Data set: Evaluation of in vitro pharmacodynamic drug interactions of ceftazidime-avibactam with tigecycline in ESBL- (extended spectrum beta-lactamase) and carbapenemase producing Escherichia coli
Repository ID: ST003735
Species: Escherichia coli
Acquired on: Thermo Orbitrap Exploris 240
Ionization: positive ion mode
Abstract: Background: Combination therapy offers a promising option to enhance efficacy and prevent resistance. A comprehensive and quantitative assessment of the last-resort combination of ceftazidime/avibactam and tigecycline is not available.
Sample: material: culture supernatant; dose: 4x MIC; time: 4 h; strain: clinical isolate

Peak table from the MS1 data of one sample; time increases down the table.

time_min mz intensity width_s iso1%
3.74 231.162 5.8e6 24 -
3.74 231.123 1.5e6 19 -
3.74 342.250 8.8e5 12 -
3.74 279.134 8.2e5 22 -
3.74 73.084 8.1e5 8 -
3.74 522.337 5.9e5 6 -
3.74 305.303 5.2e5 19 -
3.77 491.286 5.8e6 22 35
3.79 639.419 1.1e6 10 33
3.79 723.391 1.0e6 15 46
3.79 86.095 1.0e6 24 -
3.79 548.365 7.0e5 33 42
3.79 562.381 6.8e5 12 -
3.80 461.243 3.2e6 20 -
3.82 385.244 3.6e6 17 25
3.82 200.128 8.9e5 16 -
3.82 222.095 5.6e5 19 -
3.82 69.070 5.5e5 6 -
3.82 556.333 5.5e5 14 -
3.83 241.154 9.1e5 19 -
3.83 231.184 9.0e5 8 -
3.83 259.129 6.5e5 21 -
3.85 493.229 1.8e6 19 -
3.85 627.407 1.5e6 12 -
3.85 87.100 1.3e6 24 -
3.85 228.419 5.4e5 9 -
3.87 221.092 3.9e6 19 -
3.87 352.163 5.2e5 13 -
3.88 166.086 6.1e6 45 -
3.88 120.081 1.5e6 32 -
3.88 221.103 7.6e5 23 -
3.93 628.410 5.4e5 14 -
3.94 271.176 9.9e5 17 -
3.94 779.512 9.0e5 17 -
3.94 270.184 6.8e5 7 -
3.94 639.405 5.5e5 14 -
3.94 330.166 5.4e5 17 -
3.96 131.118 2.8e6 15 -
3.96 160.133 2.8e6 21 -
3.96 380.218 6.9e5 13 -
4.00 542.354 1.4e6 19 27
4.00 548.284 1.2e6 23 28
4.00 60.044 8.5e5 42 -
4.00 229.203 7.4e5 7 -
4.00 229.172 7.1e5 8 -
4.02 426.202 1.5e6 22 37
4.02 442.266 1.4e6 19 36
4.05 738.475 2.6e6 16 42
4.05 454.266 8.3e5 17 -
4.07 120.081 3.2e6 11 -
4.07 348.195 1.3e6 14 14
4.07 576.341 1.0e6 13 51
4.07 431.229 6.2e5 15 -
4.08 339.166 3.0e6 18 -
4.08 213.123 1.0e6 31 -
4.08 335.171 5.8e5 18 -
4.08 429.270 5.7e5 32 -
4.11 295.176 2.5e6 31 -
4.11 355.150 9.1e5 18 -
4.11 84.081 5.9e5 29 -
4.13 229.146 4.9e6 14 -
4.13 229.144 2.3e6 8 -
4.13 532.310 1.2e6 29 27
4.13 340.169 5.8e5 18 -
4.14 120.081 3.9e6 5 -
4.14 327.210 3.2e6 37 -
4.16 751.506 2.1e6 10 34
4.16 229.169 1.5e6 8 -
4.16 229.137 1.1e6 16 -
4.17 229.172 1.0e6 13 -
4.17 392.193 6.6e5 9 -
4.19 229.146 6.9e6 12 -
4.19 230.165 9.2e5 14 -
4.19 244.193 7.8e5 8 -
4.19 583.296 5.9e5 18 -
4.20 242.178 6.8e5 12 -
4.22 635.412 4.5e6 16 42
4.22 229.105 2.2e6 7 -
4.22 182.081 5.3e5 32 -
4.24 74.071 5.0e6 5 -
4.24 229.200 2.6e6 6 -
4.24 183.149 2.2e6 26 -
4.24 416.215 1.1e6 14 -
4.24 230.148 5.7e5 16 -
4.24 273.155 5.2e5 7 -
4.25 583.392 1.7e6 9 -
4.25 432.189 1.4e6 15 -
4.25 467.297 1.0e6 6 -
4.27 251.136 2.3e6 16 -
4.27 228.419 1.1e6 8 -
4.27 558.312 5.3e5 16 -
4.28 457.301 2.5e6 17 28
4.28 669.396 9.7e5 11 52
4.28 725.443 6.4e5 7 -
4.28 531.358 5.9e5 13 -
4.30 395.237 4.1e6 15 -
4.30 587.387 1.3e6 6 35
4.30 554.354 7.5e5 10 -
4.30 267.110 7.3e5 13 -
4.30 611.375 7.1e5 15 64
4.31 120.081 5.6e6 10 -
4.31 229.202 3.6e6 20 13
4.31 229.109 1.8e6 11 23
4.31 543.361 1.4e6 7 -
4.31 228.417 1.2e6 34 -
4.31 656.364 1.1e6 17 -
4.31 701.443 8.8e5 19 38
4.31 561.300 6.5e5 22 -
4.33 530.354 1.6e6 35 -
4.33 578.321 8.2e5 29 -
4.33 743.473 7.5e5 12 -
4.34 229.246 1.3e6 19 -
4.34 214.118 1.2e6 14 -
4.34 536.305 8.4e5 17 -
4.36 229.166 3.1e6 23 -
4.36 229.105 1.5e6 12 27
4.37 229.164 5.3e6 17 -
4.37 698.443 2.2e6 14 43
4.37 742.470 1.5e6 15 -
4.37 607.380 1.4e6 8 39
4.37 334.179 1.4e6 11 -
4.37 181.097 1.2e6 14 -
4.37 229.173 1.1e6 16 -
4.37 562.326 9.1e5 9 -
4.37 229.178 8.7e5 15 -
4.37 657.417 5.4e5 19 -
4.39 346.233 1.0e6 11 -
4.39 552.278 9.0e5 22 -
4.39 492.278 8.2e5 14 -
4.41 229.200 1.8e6 12 -
4.41 242.177 8.2e5 5 -
4.41 132.098 7.5e5 5 -
4.42 711.475 1.8e6 10 44
4.42 299.160 1.0e6 17 -
4.42 508.252 8.6e5 24 -
4.42 229.136 7.4e5 8 -
4.42 393.221 5.9e5 20 -
4.44 417.216 2.2e6 16 27
4.44 755.501 1.2e6 9 35
4.45 225.160 4.6e6 11 19
4.45 212.074 1.7e6 18 -
4.45 265.145 8.5e5 5 -
4.45 230.166 7.6e5 19 -
4.45 591.353 6.6e5 12 -
4.45 633.396 6.1e5 10 -
4.47 358.208 1.2e6 11 -
4.47 543.386 6.3e5 10 -
4.48 201.123 4.3e6 18 11
4.48 243.183 1.4e6 10 -
4.48 474.300 9.8e5 17 -
4.48 424.263 7.9e5 32 -
4.48 620.364 7.1e5 19 -
4.48 714.475 6.2e5 10 -
4.48 685.409 6.1e5 7 -
4.48 136.075 5.5e5 12 -
4.50 663.428 2.0e6 15 35
4.50 559.380 1.2e6 14 -
4.51 173.128 4.1e6 14 10
4.51 173.139 1.2e6 7 -
4.51 221.092 1.0e6 19 -
4.53 473.296 3.9e6 20 -
4.53 423.260 3.2e6 36 -
4.53 392.218 2.1e6 20 -
4.53 158.096 2.0e6 8 -
4.53 214.086 1.9e6 8 -
4.53 297.155 5.9e5 12 -
4.53 123.084 5.5e5 25 -
4.55 627.378 8.1e5 9 -
4.55 188.070 5.8e5 7 -
4.56 546.349 1.8e6 50 -
4.56 134.117 9.5e5 6 -
4.56 130.097 8.6e5 7 -
4.56 297.126 7.4e5 15 -
4.56 433.244 7.3e5 18 -
4.58 264.135 1.3e6 6 -
4.58 132.106 9.4e5 6 -
4.58 136.075 8.6e5 12 -
4.59 626.375 1.9e6 11 -
4.59 302.207 1.7e6 18 -
4.59 251.123 6.4e5 14 -
4.59 218.158 6.1e5 15 -
4.61 287.171 2.1e6 19 -
4.61 589.322 1.1e6 8 30
4.61 333.121 6.4e5 17 -
4.61 166.080 6.2e5 13 -
4.62 523.312 2.3e6 13 -
4.62 166.081 1.9e6 13 -
4.62 250.130 1.3e6 19 -
4.62 358.161 5.6e5 21 -
4.62 666.333 5.4e5 11 53
4.64 103.054 2.5e6 6 -
4.64 136.076 1.2e6 7 -
4.64 564.339 1.0e6 16 -
4.64 566.271 5.6e5 6 -
4.67 311.102 4.4e6 10 20
4.67 557.296 1.4e6 11 35
4.67 120.065 9.3e5 8 -
4.67 166.093 7.6e5 17 -
4.67 84.081 6.0e5 13 -
4.68 265.143 2.6e6 5 -
